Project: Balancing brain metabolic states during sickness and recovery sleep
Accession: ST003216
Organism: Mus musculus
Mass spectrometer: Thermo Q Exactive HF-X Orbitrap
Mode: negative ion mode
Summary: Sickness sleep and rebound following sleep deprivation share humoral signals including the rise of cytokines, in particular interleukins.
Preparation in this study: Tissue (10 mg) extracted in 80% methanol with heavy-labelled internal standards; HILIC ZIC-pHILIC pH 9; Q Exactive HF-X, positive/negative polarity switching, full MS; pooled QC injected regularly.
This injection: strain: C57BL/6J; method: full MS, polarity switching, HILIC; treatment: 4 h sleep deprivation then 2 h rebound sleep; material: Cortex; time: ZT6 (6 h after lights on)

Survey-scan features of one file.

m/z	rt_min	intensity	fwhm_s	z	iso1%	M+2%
174.964	13.28	4.0e5	22	-	-	-
121.029	13.30	3.6e6	7	-	-	-
219.175	13.30	3.5e6	8	-	-	-
73.029	13.30	2.7e6	7	-	-	-
176.961	13.30	2.5e6	36	-	-	-
174.975	13.30	1.5e6	13	-	-	-
174.961	13.30	1.4e6	80	-	-	-
350.933	13.30	4.3e5	28	-	-	-
143.108	13.32	3.3e6	6	-	-	-
134.047	13.32	2.0e6	26	-	-	-
174.939	13.32	7.7e5	8	-	-	-
129.092	13.34	2.4e6	10	-	-	-
397.840	13.36	3.4e5	10	-	-	-
134.047	13.39	1.9e6	9	-	-	-
138.019	13.41	3.6e6	8	-	-	-
112.051	13.41	2.1e6	9	-	-	-
156.930	13.41	4.2e5	16	-	-	-
133.014	13.41	3.4e5	40	-	-	-
94.990	13.45	4.0e6	17	-	-	-
87.045	13.45	3.2e6	11	-	-	-
96.969	13.45	2.5e6	10	-	-	-
73.029	13.45	2.4e6	9	-	-	-
115.076	13.47	4.6e6	9	-	-	-
174.041	13.47	2.4e6	18	-	-	-
863.884	13.47	3.5e5	10	-	-	-
157.123	13.49	4.0e6	10	-	-	-
219.175	13.49	3.6e6	12	-	-	-
145.098	13.49	8.4e5	11	-	-	-
93.034	13.50	3.9e6	6	-	-	-
138.020	13.50	3.6e6	6	-	-	-
174.944	13.50	3.1e5	9	-	-	-
134.047	13.52	1.9e6	20	-	-	-
84.009	13.52	1.8e6	12	-	-	-
174.975	13.52	1.4e6	11	-	-	-
775.902	13.52	3.1e5	12	-	-	-
121.029	13.54	4.0e6	12	-	-	-
143.108	13.54	3.1e6	7	-	-	-
174.952	13.54	1.3e6	40	-	-	-
179.056	13.54	1.3e6	11	-	-	-
350.910	13.56	3.7e5	16	-	-	-
157.123	13.58	4.0e6	12	-	-	-
174.976	13.58	1.3e6	7	-	-	-
115.076	13.60	4.6e6	8	-	-	-
87.045	13.60	3.1e6	12	-	-	-
96.969	13.60	2.5e6	9	-	-	-
112.051	13.62	2.1e6	12	-	-	-
93.034	13.64	3.9e6	10	-	-	-
94.990	13.64	3.7e6	8	-	-	-
73.029	13.64	2.7e6	9	-	-	-
174.938	13.64	1.3e6	16	-	-	-
174.974	13.64	6.9e5	3	-	-	-
478.791	13.71	6.0e5	8	-	-	-
512.832	13.71	5.7e5	11	-	-	-
91.022	13.73	4.7e6	7	-	-	-
112.052	13.73	2.1e6	7	-	-	-
414.855	13.73	1.5e6	10	-	-	-
238.899	13.75	5.5e5	9	-	-	-
238.921	13.75	5.4e5	10	-	-	-
115.076	13.77	4.9e6	6	-	-	-
143.108	13.77	3.3e6	17	-	-	-
93.034	13.79	3.9e6	18	-	-	-
398.824	13.79	3.8e6	10	-	-	-
166.994	13.79	1.2e6	9	-	-	-
121.029	13.80	3.7e6	9	-	-	-
101.061	13.80	3.6e6	7	-	-	-
87.045	13.80	3.3e6	24	-	-	-
198.908	13.80	1.0e6	8	-	-	-
132.270	13.80	3.0e5	8	-	-	-
174.041	13.82	2.3e6	49	-	-	-
118.942	13.84	2.9e6	7	-	-	-
670.787	13.84	1.1e6	10	-	-	-
115.076	13.86	4.7e6	15	-	-	-
494.822	13.86	2.0e6	10	-	-	-
157.123	13.88	3.8e6	10	-	-	-
138.020	13.88	3.6e6	15	-	-	-
174.976	13.88	1.0e6	7	-	-	-
178.915	13.88	3.5e5	11	-	-	-
73.029	13.90	2.4e6	17	-	-	-
96.969	13.90	2.3e6	4	-	-	-
112.051	13.90	2.0e6	12	-	-	-
134.047	13.90	1.8e6	11	-	-	-
84.009	13.92	1.7e6	21	1	5	-
174.938	13.92	1.3e6	15	-	-	-
174.953	13.92	1.1e6	9	-	-	-
157.123	13.94	3.7e6	9	-	-	-
131.082	13.94	5.3e5	12	-	-	-
173.104	13.95	3.4e6	12	1	6	-
525.032	13.95	3.3e5	11	-	-	-
700.996	13.95	3.3e5	11	-	-	-
78.959	13.97	4.6e6	6	-	-	-
96.969	13.97	2.4e6	7	-	-	-
183.112	13.97	1.7e6	12	-	-	-
129.092	13.99	2.4e6	25	-	-	-
138.019	14.01	3.5e6	7	-	-	-
87.045	14.01	2.7e6	7	-	-	-
174.975	14.05	1.2e6	9	-	-	-
156.961	14.05	3.8e5	8	-	-	-
78.959	14.07	4.8e6	18	-	-	-
94.990	14.07	3.4e6	20	-	-	-
134.047	14.07	1.6e6	6	-	-	-
174.939	14.07	1.1e6	6	-	-	-
166.994	14.10	1.1e6	6	-	-	-
138.019	14.12	3.4e6	7	-	-	-
176.961	14.18	2.1e6	13	-	-	-
156.962	14.18	3.8e5	9	-	-	-
101.061	14.20	3.9e6	4	-	-	-
93.034	14.20	3.9e6	11	-	-	-
121.029	14.20	3.9e6	20	-	-	-
87.045	14.22	3.3e6	20	-	-	-
94.990	14.22	2.9e6	9	-	-	-
73.029	14.22	2.4e6	9	-	-	-
134.047	14.22	1.9e6	13	-	-	-
91.022	14.24	4.8e6	18	-	-	-
115.076	14.24	4.7e6	11	-	-	-
157.123	14.24	3.9e6	11	-	-	-
138.019	14.24	3.6e6	12	-	-	-
143.108	14.24	3.3e6	11	-	-	-
96.969	14.24	2.4e6	18	-	-	-
112.051	14.25	2.1e6	4	-	-	-
174.937	14.27	1.2e6	7	-	-	-
174.962	14.29	4.5e5	11	-	-	-
84.009	14.31	2.1e6	16	-	-	-
89.024	14.31	1.1e6	6	-	-	-
156.929	14.31	3.2e5	7	-	-	-
790.831	14.33	5.7e5	98	-	-	-
238.891	14.35	4.7e6	7	-	-	-
73.029	14.35	2.5e6	10	-	-	-
112.051	14.35	2.3e6	10	-	-	-
179.056	14.35	1.3e6	10	-	-	-
350.908	14.35	3.9e5	29	-	-	-
93.034	14.37	4.0e6	9	-	-	-
121.029	14.38	3.6e6	9	-	-	-
174.952	14.38	1.2e6	20	-	-	-
84.009	14.44	2.0e6	21	-	-	-
174.974	14.44	1.0e6	3	-	-	-
138.019	14.46	3.6e6	8	-	-	-
143.108	14.46	3.3e6	11	-	-	-
179.056	14.48	1.3e6	8	-	-	-
94.990	14.50	3.1e6	7	-	-	-
174.976	14.50	1.1e6	8	-	-	-
174.938	14.52	1.2e6	16	-	-	-
174.963	14.52	6.5e5	25	-	-	-
78.959	14.53	4.4e6	9	-	-	-
174.041	14.53	2.1e6	6	-	-	-
176.961	14.53	1.9e6	9	-	-	-
115.076	14.55	4.7e6	9	-	-	-
121.029	14.55	4.0e6	12	-	-	-
219.175	14.55	3.7e6	36	-	-	-
94.990	14.55	3.3e6	9	-	-	-
143.108	14.55	3.0e6	16	-	-	-
112.051	14.55	2.1e6	6	-	-	-
134.047	14.55	1.9e6	16	-	-	-
902.758	14.55	3.5e5	90	-	-	-
89.024	14.57	1.7e6	28	-	-	-
129.092	14.59	2.3e6	9	-	-	-
93.034	14.61	4.0e6	9	-	-	-
238.891	14.61	3.1e6	11	-	-	-
73.029	14.61	2.9e6	15	-	-	-
87.045	14.63	3.1e6	12	-	-	-
94.990	14.65	2.8e6	6	-	-	-
93.034	14.68	4.0e6	6	-	-	-
138.019	14.68	3.5e6	8	-	-	-
96.969	14.68	2.4e6	8	-	-	-
166.994	14.68	1.4e6	27	-	-	-
157.123	14.72	3.7e6	4	-	-	-
121.029	14.72	3.5e6	6	-	-	-
350.908	14.72	3.2e5	11	-	-	-
73.029	14.76	2.7e6	6	-	-	-
94.981	14.78	4.9e6	9	-	-	-
78.959	14.78	4.3e6	10	-	-	-
143.108	14.78	3.3e6	10	-	-	-
96.969	14.78	2.4e6	7	-	-	-
129.092	14.78	2.3e6	11	-	-	-
174.041	14.78	1.9e6	9	-	-	-
134.047	14.78	1.9e6	13	-	-	-
102.056	14.78	7.8e5	39	-	-	-
112.051	14.80	1.8e6	10	-	-	-
350.908	14.80	3.7e5	17	-	-	-
156.942	14.82	3.3e5	18	-	-	-
89.024	14.83	1.5e6	6	-	-	-
121.029	14.87	4.1e6	11	-	-	-
138.019	14.87	3.8e6	11	-	-	-
73.029	14.87	2.8e6	12	-	-	-
238.892	14.87	2.6e6	27	-	-	-
219.175	14.89	3.7e6	13	-	-	-
94.990	14.89	2.9e6	15	-	-	-
96.969	14.89	2.4e6	6	-	-	-
174.041	14.89	1.8e6	6	1	10	-
214.936	14.89	1.4e6	8	-	-	-
89.024	14.93	1.3e6	6	-	-	-
84.009	14.95	1.9e6	18	-	-	-
392.877	14.95	1.6e6	207	-	-	-
252.934	14.95	4.5e5	196	-	-	-
94.981	14.97	4.7e6	9	-	-	-
94.990	14.97	2.3e6	6	-	-	-
174.041	14.97	2.0e6	9	-	-	-
174.952	14.97	1.2e6	26	-	-	-
550.830	14.97	8.9e5	102	-	-	-
350.909	14.97	3.9e5	22	-	-	-
93.034	14.98	4.2e6	21	-	-	-
219.175	14.98	3.8e6	4	-	-	-
143.108	14.98	3.2e6	9	-	-	-
94.990	14.98	3.0e6	7	-	-	-
87.045	15.00	3.1e6	17	-	-	-
174.953	15.00	1.0e6	19	-	-	-
112.051	15.02	2.0e6	17	-	-	-
134.047	15.02	1.8e6	19	-	-	-
121.029	15.04	3.8e6	9	-	-	-
138.019	15.04	3.6e6	27	-	-	-
143.108	15.04	3.1e6	5	-	-	-
129.092	15.04	2.5e6	10	-	-	-
73.029	15.04	2.4e6	4	-	-	-
78.959	15.06	4.2e6	20	-	-	-
94.990	15.06	2.9e6	11	-	-	-
174.961	15.06	8.8e5	11	-	-	-
91.022	15.08	4.5e6	7	-	-	-
84.009	15.08	1.6e6	7	-	-	-
174.937	15.08	1.2e6	18	-	-	-
219.175	15.10	3.8e6	11	-	-	-
89.024	15.10	1.3e6	15	-	-	-
157.123	15.13	4.0e6	26	-	-	-
73.029	15.13	2.7e6	7	-	-	-
112.051	15.13	2.3e6	9	-	-	-
129.092	15.13	2.2e6	3	-	-	-
134.047	15.13	1.8e6	10	-	-	-
179.056	15.13	1.1e6	12	-	-	-
143.108	15.19	3.1e6	4	-	-	-
174.943	15.19	3.3e5	20	-	-	-
174.975	15.21	1.1e6	9	-	-	-
94.990	15.23	2.7e6	4	-	-	-
214.937	15.23	1.3e6	36	-	-	-
156.962	15.23	3.4e5	28	-	-	-
143.108	15.25	3.2e6	7	-	-	-
174.952	15.25	1.2e6	30	-	-	-
374.866	15.25	8.1e5	114	1	8	-
350.908	15.25	3.6e5	32	-	-	-
121.029	15.27	4.0e6	5	-	-	-
219.175	15.27	3.9e6	9	-	-	-
96.969	15.27	2.3e6	24	-	-	-
166.994	15.27	1.3e6	18	-	-	-
174.977	15.28	4.0e5	7	-	-	-
93.034	15.32	4.2e6	7	-	-	-
78.959	15.32	4.0e6	15	-	-	-
174.975	15.32	1.1e6	10	-	-	-
129.092	15.34	2.4e6	15	-	-	-
84.009	15.34	1.9e6	12	1	5	-
179.056	15.34	1.3e6	15	-	-	-
73.029	15.36	2.7e6	14	-	-	-
174.974	15.40	8.6e5	6	-	-	-
219.175	15.42	3.9e6	7	-	-	-
134.047	15.42	1.8e6	7	-	-	-
93.034	15.43	4.4e6	18	-	-	-
121.029	15.43	4.0e6	17	-	-	-
87.045	15.43	3.5e6	15	-	-	-
94.990	15.43	2.9e6	14	-	-	-
121.029	15.45	3.8e6	9	-	-	-
138.019	15.45	3.6e6	15	-	-	-
143.108	15.45	3.3e6	6	-	-	-
176.961	15.45	1.9e6	11	-	-	-
84.009	15.47	1.7e6	19	-	-	-
166.994	15.47	1.2e6	14	1	7	-
174.938	15.47	1.1e6	7	-	-	-
234.936	15.47	6.7e5	68	-	-	-
174.041	15.49	2.1e6	42	-	-	-
174.949	15.51	4.5e5	8	-	-	-
129.092	15.53	2.6e6	17	-	-	-
87.045	15.55	3.2e6	6	-	-	-
101.061	15.57	4.3e6	53	-	-	-
78.959	15.57	4.0e6	5	-	-	-
143.108	15.60	3.4e6	9	-	-	-
115.076	15.62	4.9e6	5	-	-	-
87.045	15.62	3.5e6	26	-	-	-
89.024	15.62	2.8e6	3	1	4	-
96.969	15.62	2.4e6	29	-	-	-
73.029	15.64	3.5e6	17	-	-	-
196.938	15.64	2.5e6	56	-	-	-
174.939	15.64	9.0e5	12	-	-	-
350.910	15.64	3.7e5	16	-	-	-
350.909	15.64	3.6e5	37	-	-	-
219.175	15.66	4.4e6	8	-	-	-
112.052	15.66	2.1e6	5	-	-	-
174.953	15.66	1.2e6	38	-	-	-
801.823	15.66	3.3e5	17	-	-	-
121.029	15.68	3.9e6	10	-	-	-
89.024	15.68	2.8e6	16	-	-	-
174.961	15.68	9.5e5	14	-	-	-
889.804	15.68	3.5e5	11	-	-	-
174.964	15.68	3.1e5	24	-	-	-
129.092	15.70	2.4e6	10	-	-	-
171.139	15.70	1.5e6	12	-	-	-
724.832	15.70	7.6e5	8	-	-	-
713.841	15.70	3.4e5	10	-	-	-
548.866	15.72	3.4e6	10	1	4	4
174.976	15.72	8.3e5	10	-	-	-
115.076	15.75	4.9e6	8	-	-	-
372.902	15.75	4.5e6	10	1	3	3
234.923	15.75	9.6e5	117	-	-	-
258.913	15.75	8.1e5	3	-	-	-
746.814	15.75	6.0e5	7	-	-	-
174.963	15.75	4.5e5	12	-	-	-
570.848	15.77	2.1e6	7	1	3	-
112.052	15.77	2.0e6	18	-	-	-
84.009	15.77	1.7e6	6	-	-	-
174.041	15.77	1.7e6	7	-	-	-
174.953	15.77	7.1e5	14	-	-	-
768.795	15.77	4.7e5	6	-	-	-
790.777	15.77	4.2e5	6	-	-	-
416.866	15.79	3.8e6	6	-	-	-
394.884	15.79	3.6e6	8	1	2	3
218.920	15.79	2.5e6	6	-	-	-
592.831	15.79	1.7e6	6	1	5	-
614.813	15.79	1.2e6	7	-	-	-
812.759	15.79	3.0e5	5	-	-	-
94.981	15.81	4.8e6	17	-	-	-
438.848	15.81	2.7e6	6	-	-	-
122.967	15.81	1.6e6	5	-	-	-
636.795	15.81	1.4e6	6	-	-	-
427.857	15.81	9.4e5	5	-	-	-
548.813	15.81	6.6e5	5	-	-	-
680.759	15.81	6.5e5	6	-	-	-
537.822	15.81	6.2e5	5	-	-	-
647.786	15.81	4.3e5	5	-	-	-
328.884	15.81	3.9e5	5	-	-	-
317.893	15.81	3.2e5	5	-	-	-
669.768	15.81	3.1e5	5	-	-	-
228.932	15.83	3.7e6	3	-	-	-
460.830	15.83	1.9e6	6	-	-	-
403.848	15.83	8.9e5	6	-	-	-
392.858	15.83	8.5e5	6	-	-	-
414.839	15.83	6.5e5	7	-	-	-
471.821	15.83	6.4e5	5	-	-	-
535.794	15.83	6.2e5	6	-	-	-
291.899	15.83	6.2e5	7	-	-	-
581.786	15.83	5.8e5	5	-	-	-
566.795	15.83	5.6e5	7	-	-	-
359.872	15.83	5.5e5	6	-	-	-
570.795	15.83	5.5e5	6	-	-	-
500.823	15.83	5.3e5	7	-	-	-
559.803	15.83	5.3e5	6	-	-	-
482.812	15.83	5.2e5	6	-	-	-
478.841	15.83	4.9e5	7	-	-	-
544.813	15.83	4.7e5	7	-	-	-
546.786	15.83	4.7e5	5	-	-	-
524.804	15.83	4.4e5	6	-	-	-
592.777	15.83	4.4e5	5	-	-	-
603.767	15.83	4.3e5	6	-	-	-
702.741	15.83	4.2e5	5	-	-	-
423.845	15.83	3.7e5	6	-	-	-
339.875	15.83	3.4e5	7	-	-	-
258.913	15.85	4.4e6	9	-	-	-
346.867	15.85	1.5e6	9	-	-	-
335.876	15.85	1.1e6	8	-	-	-
467.822	15.85	9.8e5	6	-	-	-
456.831	15.85	9.0e5	7	-	-	-
478.812	15.85	7.2e5	7	-	-	-
342.895	15.85	4.8e5	18	-	-	-
588.777	15.85	4.3e5	5	-	-	-
599.768	15.85	4.0e5	5	-	-	-
412.854	15.85	3.6e5	6	-	-	-
610.758	15.85	3.1e5	5	-	-	-
656.750	15.85	3.1e5	5	-	-	-
138.019	15.87	3.4e6	24	-	-	-
184.968	15.87	2.6e6	5	-	-	-
324.885	15.87	2.4e6	18	-	-	-
364.877	15.87	2.1e6	18	-	-	-
430.849	15.87	2.0e6	17	-	-	-
399.849	15.87	1.7e6	8	-	-	-
419.845	15.87	1.7e6	7	-	-	-
96.988	15.87	1.6e6	5	-	-	-
470.841	15.87	1.5e6	16	1	5	-
472.827	15.87	1.3e6	8	-	-	-
388.858	15.87	1.2e6	7	-	-	-
531.795	15.87	7.2e5	7	-	-	-
584.777	15.87	6.8e5	6	-	-	-
366.863	15.87	6.5e5	7	-	-	-
520.804	15.87	5.7e5	7	-	-	-
637.760	15.87	4.7e5	7	-	-	-
642.779	15.87	4.4e5	12	-	-	-
690.742	15.87	4.0e5	6	-	-	-
604.774	15.87	3.9e5	7	-	-	-
573.786	15.87	3.8e5	7	-	-	-
551.791	15.87	3.7e5	6	-	-	-
743.724	15.87	3.3e5	6	-	-	-
377.867	15.87	3.2e5	8	-	-	-
441.840	15.87	3.1e5	12	-	-	-
194.906	15.87	3.0e5	11	-	-	-
716.723	15.87	3.0e5	6	-	-	-
140.978	15.89	2.1e6	5	-	-	-
452.831	15.89	1.8e6	7	-	-	-
558.795	15.89	1.6e6	11	-	-	-
505.813	15.89	1.4e6	9	-	-	-
320.885	15.89	1.4e6	15	-	-	-
525.809	15.89	1.2e6	8	-	-	-
536.813	15.89	1.2e6	16	-	-	-
664.760	15.89	1.1e6	10	-	-	-
611.778	15.89	7.7e5	10	-	-	-
116.928	15.89	7.5e5	242	-	-	-
578.792	15.89	5.7e5	7	-	-	-
629.438	15.89	3.8e5	5	-	-	-
684.757	15.89	3.5e5	10	-	-	-
